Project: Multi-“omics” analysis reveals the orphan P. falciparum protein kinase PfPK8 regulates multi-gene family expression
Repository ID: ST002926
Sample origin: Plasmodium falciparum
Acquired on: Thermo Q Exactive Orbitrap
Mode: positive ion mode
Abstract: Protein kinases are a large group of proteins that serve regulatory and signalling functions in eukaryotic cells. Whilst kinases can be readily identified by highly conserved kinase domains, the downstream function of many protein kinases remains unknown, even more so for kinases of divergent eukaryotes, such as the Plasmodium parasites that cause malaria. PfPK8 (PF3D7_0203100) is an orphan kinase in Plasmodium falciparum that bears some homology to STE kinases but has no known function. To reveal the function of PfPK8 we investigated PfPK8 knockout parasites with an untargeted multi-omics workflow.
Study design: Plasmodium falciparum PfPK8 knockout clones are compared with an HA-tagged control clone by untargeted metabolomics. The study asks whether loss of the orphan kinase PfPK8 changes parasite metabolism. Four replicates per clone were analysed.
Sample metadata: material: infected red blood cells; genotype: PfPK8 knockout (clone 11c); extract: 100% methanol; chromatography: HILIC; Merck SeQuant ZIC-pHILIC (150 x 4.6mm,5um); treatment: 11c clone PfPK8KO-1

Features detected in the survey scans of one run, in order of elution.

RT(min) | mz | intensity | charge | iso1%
6.16 | 89.842 | 1.7e5 | - | -
6.18 | 87.176 | 7.2e5 | - | -
6.18 | 87.846 | 4.4e5 | - | -
6.18 | 522.355 | 1.8e5 | - | -
6.18 | 90.409 | 1.6e5 | - | -
6.21 | 648.627 | 4.5e5 | - | -
6.21 | 1130.308 | 3.2e5 | - | -
6.21 | 453.344 | 2.0e5 | - | -
6.21 | 288.290 | 1.7e5 | - | -
6.22 | 688.588 | 5.1e5 | - | -
6.22 | 179.106 | 4.5e5 | - | -
6.22 | 274.274 | 4.4e5 | - | -
6.22 | 161.096 | 3.8e5 | - | -
6.22 | 1204.328 | 3.7e5 | - | -
6.22 | 192.138 | 2.1e5 | - | -
6.22 | 758.642 | 2.0e5 | - | -
6.24 | 760.469 | 1.1e6 | - | -
6.24 | 708.544 | 2.0e5 | - | -
6.24 | 480.345 | 1.6e5 | - | -
6.25 | 151.096 | 5.7e5 | - | -
6.25 | 195.122 | 5.6e5 | - | -
6.25 | 302.149 | 4.7e5 | - | -
6.25 | 130.050 | 3.5e5 | - | -
6.25 | 220.118 | 3.3e5 | - | -
6.25 | 190.107 | 1.5e5 | - | -
6.27 | 530.282 | 5.4e5 | - | -
6.27 | 130.086 | 1.5e5 | - | -
6.29 | 1056.291 | 3.5e5 | - | -
6.30 | 799.670 | 2.0e5 | - | -
6.30 | 276.196 | 1.9e5 | - | -
6.30 | 101.071 | 1.7e5 | - | -
6.30 | 114.055 | 1.3e5 | - | -
6.32 | 86.066 | 5.2e5 | - | -
6.32 | 357.282 | 4.6e5 | - | -
6.32 | 765.605 | 3.5e5 | - | -
6.33 | 87.400 | 1.4e6 | - | -
6.33 | 171.149 | 5.4e5 | - | -
6.33 | 810.529 | 2.0e5 | - | -
6.35 | 87.847 | 4.3e5 | - | -
6.35 | 753.560 | 2.9e5 | - | -
6.35 | 204.123 | 2.2e5 | - | -
6.35 | 90.409 | 1.8e5 | - | -
6.36 | 578.522 | 3.7e5 | - | -
6.36 | 813.550 | 1.9e5 | - | -
6.36 | 865.580 | 1.5e5 | - | -
6.36 | 1128.314 | 1.5e5 | - | -
6.38 | 290.160 | 3.2e5 | - | -
6.38 | 1055.298 | 3.1e5 | - | -
6.40 | 87.621 | 4.8e5 | - | -
6.40 | 166.050 | 4.3e5 | - | -
6.40 | 130.966 | 3.0e5 | - | -
6.40 | 735.641 | 1.6e5 | - | -
6.41 | 735.504 | 1.8e5 | - | -
6.41 | 902.815 | 1.7e5 | - | -
6.41 | 189.123 | 1.6e5 | - | -
6.43 | 116.070 | 2.6e5 | - | -
6.43 | 739.511 | 1.5e5 | - | -
6.45 | 86.178 | 2.9e5 | - | -
6.45 | 1054.295 | 2.6e5 | - | -
6.46 | 87.621 | 5.3e5 | - | -
6.46 | 302.305 | 4.1e5 | - | -
6.46 | 1056.295 | 3.4e5 | - | -
6.46 | 846.755 | 2.2e5 | - | -
6.46 | 604.540 | 1.4e5 | - | -
6.48 | 86.066 | 5.1e5 | - | -
6.48 | 793.559 | 3.4e5 | - | -
6.48 | 111.044 | 1.6e5 | - | -
6.48 | 87.287 | 1.6e5 | - | -
6.51 | 615.572 | 2.4e5 | - | -
6.51 | 90.520 | 1.3e5 | - | -
6.52 | 314.280 | 1.0e6 | - | -
6.52 | 872.770 | 5.6e5 | - | -
6.54 | 762.519 | 1.5e5 | - | -
6.55 | 849.772 | 2.7e5 | - | -
6.55 | 304.176 | 1.4e5 | - | -
6.57 | 788.461 | 4.6e5 | - | -
6.57 | 86.066 | 4.4e5 | - | -
6.57 | 217.107 | 3.6e5 | - | -
6.59 | 603.535 | 4.3e5 | - | -
6.59 | 850.785 | 3.8e5 | - | -
6.59 | 362.217 | 3.0e5 | - | -
6.59 | 1204.326 | 1.5e5 | - | -
6.60 | 157.086 | 1.2e5 | - | -
6.62 | 871.758 | 2.4e5 | - | -
6.63 | 838.554 | 2.8e5 | - | -
6.63 | 924.800 | 1.3e5 | - | -
6.65 | 86.952 | 1.3e5 | - | -
6.66 | 87.400 | 1.1e6 | - | -
6.66 | 87.511 | 4.6e5 | - | -
6.66 | 86.066 | 4.2e5 | - | -
6.66 | 279.159 | 4.1e5 | - | -
6.66 | 87.847 | 3.3e5 | - | -
6.66 | 250.188 | 3.1e5 | - | -
6.66 | 340.259 | 2.6e5 | - | -
6.68 | 378.212 | 2.8e5 | - | -
6.70 | 90.409 | 3.5e5 | - | -
6.70 | 132.065 | 2.4e5 | - | -
6.70 | 632.526 | 1.4e5 | - | -
6.71 | 87.735 | 1.3e6 | - | -
6.71 | 789.563 | 6.3e5 | - | -
6.71 | 144.138 | 5.1e5 | - | -
6.71 | 288.289 | 4.0e5 | - | -
6.71 | 792.632 | 3.6e5 | - | -
6.71 | 234.133 | 3.3e5 | - | -
6.71 | 1055.297 | 3.2e5 | - | -
6.71 | 262.165 | 3.1e5 | - | -
6.71 | 87.176 | 2.9e5 | - | -
6.71 | 649.631 | 2.8e5 | - | -
6.71 | 185.128 | 2.7e5 | - | -
6.71 | 855.577 | 2.5e5 | - | -
6.71 | 123.080 | 2.5e5 | - | -
6.71 | 141.091 | 1.5e5 | - | -
6.71 | 239.149 | 1.4e5 | - | -
6.71 | 318.166 | 1.3e5 | - | -
6.71 | 232.154 | 1.2e5 | - | -
6.73 | 615.403 | 2.2e5 | - | -
6.74 | 1203.327 | 2.1e5 | - | -
6.74 | 604.537 | 1.6e5 | - | -
6.76 | 691.509 | 3.4e5 | - | -
6.76 | 835.604 | 2.7e5 | - | -
6.76 | 453.344 | 2.4e5 | - | -
6.76 | 90.633 | 2.1e5 | - | -
6.78 | 90.409 | 3.9e5 | - | -
6.78 | 693.523 | 2.0e5 | - | -
6.78 | 658.539 | 2.0e5 | - | -
6.79 | 87.400 | 8.4e5 | - | -
6.79 | 87.511 | 4.0e5 | - | -
6.79 | 1054.296 | 2.4e5 | - | -
6.79 | 101.071 | 1.9e5 | - | -
6.79 | 359.316 | 1.5e5 | - | -
6.79 | 276.144 | 1.3e5 | - | -
6.81 | 214.090 | 2.8e5 | - | -
6.81 | 134.027 | 2.3e5 | - | -
6.81 | 884.611 | 2.0e5 | - | -
6.81 | 86.178 | 1.6e5 | - | -
6.82 | 788.550 | 1.0e6 | - | -
6.82 | 605.548 | 6.9e5 | - | -
6.82 | 357.283 | 4.3e5 | - | -
6.82 | 213.098 | 3.5e5 | - | -
6.82 | 86.066 | 3.2e5 | - | -
6.82 | 836.543 | 2.0e5 | - | -
6.84 | 274.274 | 1.2e6 | 1 | 21
6.84 | 418.201 | 8.0e5 | - | -
6.84 | 734.431 | 2.3e5 | - | -
6.84 | 829.714 | 2.1e5 | - | -
6.84 | 1129.315 | 2.1e5 | - | -
6.85 | 786.535 | 3.0e5 | - | -
6.85 | 753.563 | 2.6e5 | - | -
6.85 | 729.525 | 2.3e5 | - | -
6.87 | 812.542 | 5.3e5 | - | -
6.87 | 158.154 | 1.9e5 | - | -
6.90 | 896.769 | 3.3e5 | - | -
6.90 | 870.753 | 3.0e5 | 1 | 57
6.90 | 114.091 | 2.2e5 | - | -
6.92 | 90.409 | 4.1e5 | - | -
6.92 | 873.772 | 3.3e5 | - | -
6.92 | 530.282 | 2.6e5 | - | -
6.93 | 728.522 | 3.6e5 | - | -
6.95 | 788.464 | 3.3e5 | - | -
6.95 | 761.443 | 2.4e5 | - | -
6.95 | 1204.329 | 1.8e5 | - | -
6.97 | 151.096 | 4.6e5 | - | -
6.97 | 897.773 | 3.1e5 | - | -
6.98 | 739.510 | 1.5e5 | - | -
7.00 | 901.805 | 2.3e5 | - | -
7.00 | 601.517 | 1.4e5 | - | -
7.00 | 88.075 | 1.3e5 | - | -
7.01 | 814.559 | 2.1e5 | - | -
7.01 | 686.570 | 1.7e5 | - | -
7.03 | 898.784 | 4.6e5 | - | -
7.03 | 877.803 | 3.2e5 | - | -
7.03 | 1130.312 | 2.5e5 | - | -
7.03 | 1056.293 | 1.9e5 | - | -
7.03 | 754.538 | 1.4e5 | - | -
7.03 | 904.590 | 1.4e5 | - | -
7.05 | 875.788 | 3.6e5 | - | -
7.05 | 86.066 | 2.0e5 | - | -
7.05 | 278.160 | 1.9e5 | - | -
7.06 | 838.556 | 3.3e5 | - | -
7.06 | 251.164 | 2.0e5 | - | -
7.06 | 837.547 | 1.9e5 | - | -
7.06 | 661.560 | 1.7e5 | - | -
7.06 | 784.517 | 1.3e5 | - | -
7.08 | 195.123 | 5.6e5 | - | -
7.08 | 788.462 | 2.9e5 | - | -
7.08 | 87.511 | 2.3e5 | - | -
7.08 | 627.577 | 2.0e5 | - | -
7.08 | 675.545 | 1.8e5 | - | -
7.08 | 90.744 | 1.6e5 | - | -
7.08 | 348.201 | 1.6e5 | - | -
7.08 | 584.526 | 1.5e5 | - | -
7.09 | 355.064 | 2.1e5 | - | -
7.09 | 193.122 | 1.6e5 | - | -
7.09 | 196.105 | 1.3e5 | - | -
7.11 | 692.521 | 4.3e5 | 1 | 47
7.11 | 924.800 | 2.0e5 | - | -
7.11 | 678.507 | 1.7e5 | - | -
7.13 | 87.621 | 2.2e5 | - | -
7.13 | 817.647 | 1.3e5 | - | -
7.14 | 130.966 | 3.5e5 | - | -
